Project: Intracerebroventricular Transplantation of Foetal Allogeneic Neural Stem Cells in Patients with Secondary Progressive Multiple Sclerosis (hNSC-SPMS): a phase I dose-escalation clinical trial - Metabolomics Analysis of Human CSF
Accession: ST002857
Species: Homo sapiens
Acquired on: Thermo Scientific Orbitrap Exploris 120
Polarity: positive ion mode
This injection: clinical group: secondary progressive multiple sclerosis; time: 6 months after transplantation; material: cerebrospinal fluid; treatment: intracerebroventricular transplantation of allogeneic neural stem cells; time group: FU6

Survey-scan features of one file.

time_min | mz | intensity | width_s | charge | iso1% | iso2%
3.39 | 386.275 | 8.4e4 | 2 | 2 | 55 | -
3.39 | 797.380 | 1.5e5 | 5 | - | - | -
3.40 | 861.163 | 7.4e4 | 1 | 1 | 37 | -
3.40 | 860.165 | 7.4e4 | 1 | - | - | -
3.40 | 845.113 | 3.3e5 | 2 | 1 | 71 | 64
3.40 | 691.138 | 1.1e5 | 4 | 1 | 52 | 35
3.41 | 619.099 | 4.0e5 | 2 | 1 | 54 | 31
3.41 | 614.143 | 2.1e5 | 1 | 1 | 46 | 30
3.41 | 806.244 | 1.8e5 | 1 | 1 | 76 | 66
3.41 | 805.150 | 1.2e5 | 2 | 1 | 62 | 48
3.41 | 515.865 | 1.1e5 | 1 | 2 | 42 | -
3.41 | 840.157 | 1.0e5 | 1 | 1 | 75 | 52
3.41 | 701.138 | 6.4e4 | 4 | - | - | -
3.41 | 554.176 | 5.6e5 | 9 | 1 | 38 | -
3.41 | 145.986 | 1.8e5 | 2 | - | - | -
3.41 | 518.343 | 1.1e5 | 2 | 2 | 63 | -
3.41 | 799.141 | 1.1e5 | 2 | 1 | 64 | 67
3.41 | 383.313 | 7.9e4 | 2 | - | - | -
3.41 | 480.157 | 7.4e4 | 11 | 1 | 35 | -
3.42 | 124.087 | 7.8e5 | 1 | - | - | -
3.42 | 113.071 | 7.5e5 | 1 | - | - | -
3.42 | 83.060 | 7.0e5 | 1 | - | - | -
3.42 | 87.092 | 3.0e5 | 1 | - | - | -
3.42 | 128.118 | 2.8e5 | 1 | - | - | -
3.42 | 163.098 | 1.6e5 | 2 | - | - | -
3.42 | 111.092 | 1.6e5 | 1 | - | - | -
3.42 | 101.071 | 1.6e5 | 1 | - | - | -
3.42 | 686.183 | 1.3e5 | 3 | 1 | 60 | 56
3.42 | 95.061 | 8.9e4 | 2 | - | - | -
3.42 | 153.113 | 6.9e4 | 1 | - | - | -
3.42 | 82.053 | 5.6e4 | 1 | - | - | -
3.42 | 352.898 | 1.1e5 | 8 | - | - | -
3.42 | 218.920 | 7.6e4 | 20 | - | - | -
3.42 | 105.954 | 6.7e4 | 19 | - | - | -
3.42 | 770.135 | 5.7e4 | 3 | - | - | -
3.42 | 582.208 | 4.9e4 | 4 | 1 | 40 | 27
3.42 | 496.330 | 1.4e5 | 2 | 2 | 75 | -
3.42 | 103.956 | 1.1e5 | 13 | - | - | -
3.42 | 493.852 | 1.0e5 | 2 | 2 | 58 | -
3.42 | 723.165 | 5.7e4 | 3 | 1 | 70 | 47
3.43 | 216.923 | 2.2e5 | 20 | - | - | -
3.43 | 649.125 | 2.1e5 | 3 | 1 | 54 | 41
3.43 | 655.133 | 6.3e4 | 4 | - | - | -
3.43 | 560.132 | 8.6e5 | 21 | - | - | -
3.43 | 559.095 | 1.4e5 | 2 | 1 | 56 | 30
3.43 | 931.204 | 6.8e4 | 5 | 1 | 83 | 86
3.44 | 707.169 | 8.9e5 | 2 | 1 | 63 | 45
3.44 | 702.214 | 3.0e5 | 3 | - | - | -
3.44 | 486.113 | 2.8e5 | 22 | - | - | -
3.44 | 704.211 | 1.2e5 | 3 | 1 | 40 | 20
3.44 | 563.126 | 6.5e4 | 11 | - | - | -
3.44 | 554.140 | 5.7e4 | 2 | - | - | -
3.44 | 521.118 | 4.9e4 | 2 | 1 | 37 | -
3.44 | 474.316 | 1.2e5 | 2 | 2 | 56 | -
3.44 | 626.216 | 7.9e4 | 4 | 1 | 63 | -
3.44 | 631.172 | 6.0e4 | 3 | 1 | 60 | -
3.45 | 113.071 | 4.9e5 | 2 | - | - | -
3.45 | 83.060 | 3.0e5 | 1 | - | - | -
3.45 | 87.092 | 1.8e5 | 1 | - | - | -
3.45 | 101.071 | 1.0e5 | 1 | - | - | -
3.45 | 111.092 | 8.2e4 | 1 | - | - | -
3.45 | 471.839 | 7.3e4 | 2 | 2 | 42 | -
3.45 | 153.113 | 5.6e4 | 1 | - | - | -
3.45 | 124.087 | 6.0e5 | 1 | - | - | -
3.45 | 163.098 | 1.0e5 | 1 | - | - | -
3.46 | 698.500 | 1.1e5 | 4 | 1 | 55 | 15
3.46 | 880.263 | 1.6e5 | 7 | - | - | -
3.46 | 691.398 | 8.8e4 | 3 | 1 | 48 | -
3.47 | 817.194 | 3.3e5 | 5 | - | - | -
3.47 | 696.484 | 5.4e4 | 4 | 1 | 41 | -
3.47 | 670.468 | 7.5e5 | 3 | 1 | 46 | 12
3.47 | 693.117 | 2.0e5 | 3 | 1 | 58 | 41
3.47 | 452.303 | 8.1e4 | 2 | 2 | 69 | -
3.47 | 859.130 | 7.4e4 | 4 | 1 | 81 | 56
3.47 | 854.176 | 6.0e4 | 3 | - | - | -
3.47 | 653.442 | 5.1e4 | 2 | 1 | 39 | -
3.47 | 856.229 | 2.3e5 | 4 | - | - | -
3.48 | 835.124 | 3.4e5 | 3 | 1 | 64 | 53
3.48 | 819.192 | 2.0e5 | 5 | 1 | 58 | -
3.48 | 881.264 | 1.4e5 | 7 | 1 | 78 | 54
3.48 | 727.144 | 1.2e5 | 3 | 1 | 61 | 47
3.48 | 879.167 | 1.0e5 | 5 | 1 | 81 | 50
3.48 | 925.174 | 6.8e4 | 5 | 1 | 81 | 60
3.48 | 818.194 | 2.2e5 | 5 | - | - | -
3.48 | 745.154 | 1.8e5 | 4 | 1 | 64 | 45
3.48 | 688.162 | 6.6e4 | 3 | - | - | -
3.48 | 689.162 | 5.0e4 | 3 | 1 | 70 | -
3.49 | 878.247 | 7.8e4 | 4 | 1 | 56 | -
3.49 | 821.190 | 5.5e4 | 4 | 1 | 38 | -
3.50 | 877.160 | 1.1e5 | 3 | 1 | 69 | -
3.50 | 805.150 | 1.0e5 | 2 | 1 | 61 | 47
3.50 | 799.141 | 1.0e5 | 2 | 1 | 57 | 63
3.50 | 940.231 | 9.2e4 | 3 | 1 | 83 | 69
3.51 | 154.990 | 6.9e4 | 20 | - | - | -
3.52 | 141.102 | 6.3e4 | 19 | - | - | -
3.52 | 649.125 | 9.7e4 | 4 | 1 | 56 | 46
3.53 | 855.206 | 7.0e4 | 6 | - | - | -
3.54 | 529.085 | 3.3e5 | 2 | 1 | 36 | 25
3.54 | 524.129 | 9.7e4 | 3 | 1 | 41 | 27
3.54 | 647.166 | 6.8e4 | 2 | 1 | 60 | -
3.54 | 619.135 | 5.3e4 | 2 | 1 | 57 | 41
3.55 | 85.076 | 6.5e5 | 2 | - | - | -
3.55 | 128.118 | 1.9e5 | 2 | - | - | -
3.55 | 87.092 | 1.8e5 | 2 | - | - | -
3.55 | 126.103 | 1.2e5 | 2 | - | - | -
3.55 | 153.113 | 7.2e4 | 3 | - | - | -
3.55 | 112.087 | 6.5e4 | 2 | - | - | -
3.55 | 165.113 | 6.1e4 | 4 | - | - | -
3.56 | 124.087 | 3.7e5 | 3 | - | - | -
3.56 | 83.060 | 3.4e5 | 1 | - | - | -
3.56 | 110.071 | 1.4e5 | 2 | - | - | -
3.56 | 163.098 | 1.1e5 | 3 | - | - | -
3.56 | 101.071 | 9.6e4 | 3 | - | - | -
3.56 | 111.092 | 8.5e4 | 2 | - | - | -
3.56 | 125.071 | 6.3e4 | 3 | - | - | -
3.56 | 122.071 | 5.3e4 | 3 | - | - | -
3.56 | 594.159 | 6.1e4 | 4 | - | - | -
3.56 | 780.191 | 3.1e5 | 2 | - | - | -
3.56 | 781.189 | 3.1e5 | 4 | 1 | 76 | 52
3.56 | 856.206 | 5.1e4 | 7 | - | - | -
3.57 | 743.260 | 3.5e5 | 4 | 1 | 70 | -
3.57 | 738.305 | 9.2e4 | 4 | 1 | 62 | 37
3.57 | 746.259 | 7.3e4 | 5 | 1 | 42 | -
3.57 | 808.223 | 5.6e4 | 2 | 1 | 64 | -
3.57 | 727.143 | 5.0e4 | 3 | 1 | 66 | -
3.57 | 284.295 | 6.2e5 | 2 | 1 | 21 | -
3.57 | 767.136 | 5.3e5 | 4 | 1 | 65 | 48
3.58 | 765.179 | 6.6e4 | 4 | - | - | -
3.59 | 676.865 | 8.7e4 | 12 | - | - | -
3.59 | 431.917 | 1.1e5 | 20 | - | - | -
3.60 | 737.159 | 1.0e5 | 4 | 1 | 56 | 51
3.60 | 667.177 | 8.5e4 | 6 | - | - | -
3.60 | 760.202 | 5.0e4 | 6 | - | - | -
3.60 | 647.166 | 1.2e5 | 2 | - | - | -
3.61 | 703.455 | 2.5e5 | 5 | 1 | 43 | 13
3.61 | 135.003 | 1.1e5 | 15 | - | - | -
3.61 | 698.500 | 6.5e4 | 5 | 1 | 55 | -
3.61 | 498.901 | 8.1e5 | 12 | 1 | 10 | 3
3.61 | 294.939 | 7.1e5 | 20 | 1 | 6 | -
3.61 | 718.209 | 4.0e5 | 2 | 1 | 65 | 43
3.61 | 785.166 | 1.1e5 | 2 | 1 | 48 | 22
3.61 | 843.134 | 6.1e4 | 2 | 1 | 65 | 46
3.62 | 566.889 | 5.4e5 | 12 | - | - | -
3.62 | 99.055 | 4.2e5 | 4 | - | - | -
3.62 | 472.902 | 2.6e5 | 12 | - | - | -
3.62 | 227.955 | 2.0e5 | 23 | - | - | -
3.62 | 744.852 | 9.6e4 | 11 | - | - | -
3.62 | 420.885 | 1.2e5 | 21 | - | - | -
3.63 | 85.076 | 8.1e5 | 3 | - | - | -
3.63 | 124.087 | 4.8e5 | 1 | - | - | -
3.63 | 83.060 | 4.7e5 | 1 | - | - | -
3.63 | 87.092 | 1.9e5 | 2 | - | - | -
3.63 | 126.103 | 1.7e5 | 2 | - | - | -
3.63 | 163.098 | 1.2e5 | 3 | - | - | -
3.63 | 101.071 | 1.1e5 | 2 | - | - | -
3.63 | 97.076 | 1.1e5 | 4 | - | - | -
3.63 | 556.860 | 8.2e4 | 10 | - | - | -
3.63 | 153.113 | 7.0e4 | 3 | - | - | -
3.63 | 668.177 | 5.3e4 | 5 | - | - | -
3.63 | 945.200 | 1.9e5 | 6 | 1 | 77 | 77
3.63 | 686.219 | 1.7e5 | 4 | - | - | -
3.63 | 691.175 | 1.6e5 | 5 | - | - | -
3.64 | 329.160 | 5.9e4 | 15 | - | - | -
3.64 | 103.956 | 1.0e5 | 7 | - | - | -
3.65 | 124.087 | 3.4e5 | 2 | - | - | -
3.65 | 952.304 | 1.2e5 | 5 | - | - | -
3.65 | 687.219 | 9.7e4 | 5 | - | - | -
3.65 | 704.193 | 7.4e5 | 2 | 1 | 60 | 42
3.65 | 669.156 | 4.2e5 | 2 | 1 | 49 | 36
3.65 | 777.136 | 1.0e5 | 2 | 1 | 73 | 40
3.65 | 732.225 | 9.9e4 | 2 | 1 | 53 | 41
3.65 | 693.172 | 7.8e4 | 4 | 1 | 40 | -
3.65 | 891.233 | 1.5e5 | 8 | - | - | -
3.65 | 610.185 | 6.9e4 | 6 | - | - | -
3.66 | 693.117 | 2.8e5 | 2 | 1 | 48 | 37
3.66 | 688.162 | 1.3e5 | 2 | 1 | 68 | 45
3.66 | 954.302 | 9.7e4 | 5 | 1 | 52 | -
3.66 | 953.304 | 9.1e4 | 6 | - | - | -
3.66 | 688.216 | 6.3e4 | 4 | 1 | 44 | -
3.66 | 692.175 | 9.1e4 | 5 | - | - | -
3.66 | 951.209 | 5.0e4 | 5 | 1 | 91 | 85
3.66 | 100.112 | 5.0e4 | 19 | - | - | -
3.67 | 767.136 | 1.8e5 | 3 | 1 | 78 | 56
3.68 | 762.181 | 2.8e5 | 3 | 1 | 66 | 53
3.68 | 536.165 | 1.9e5 | 4 | - | - | -
3.68 | 835.124 | 5.4e4 | 2 | 1 | 74 | 56
3.68 | 404.350 | 6.9e4 | 2 | - | - | -
3.68 | 184.986 | 5.1e4 | 19 | - | - | -
3.69 | 102.128 | 2.6e5 | 18 | - | - | -
3.69 | 689.482 | 8.0e4 | 2 | 1 | 42 | -
3.69 | 124.087 | 8.2e5 | 1 | - | - | -
3.69 | 113.071 | 7.7e5 | 1 | 1 | 6 | -
3.69 | 310.310 | 5.2e5 | 2 | 1 | 24 | -
3.69 | 87.092 | 2.6e5 | 1 | - | - | -
3.69 | 889.233 | 1.8e5 | 8 | - | - | -
3.69 | 745.153 | 1.2e5 | 2 | - | - | -
3.69 | 101.071 | 9.6e4 | 2 | - | - | -
3.69 | 82.048 | 6.8e4 | 8 | - | - | -
3.69 | 747.155 | 6.4e4 | 1 | - | - | -
3.69 | 861.126 | 5.1e4 | 1 | - | - | -
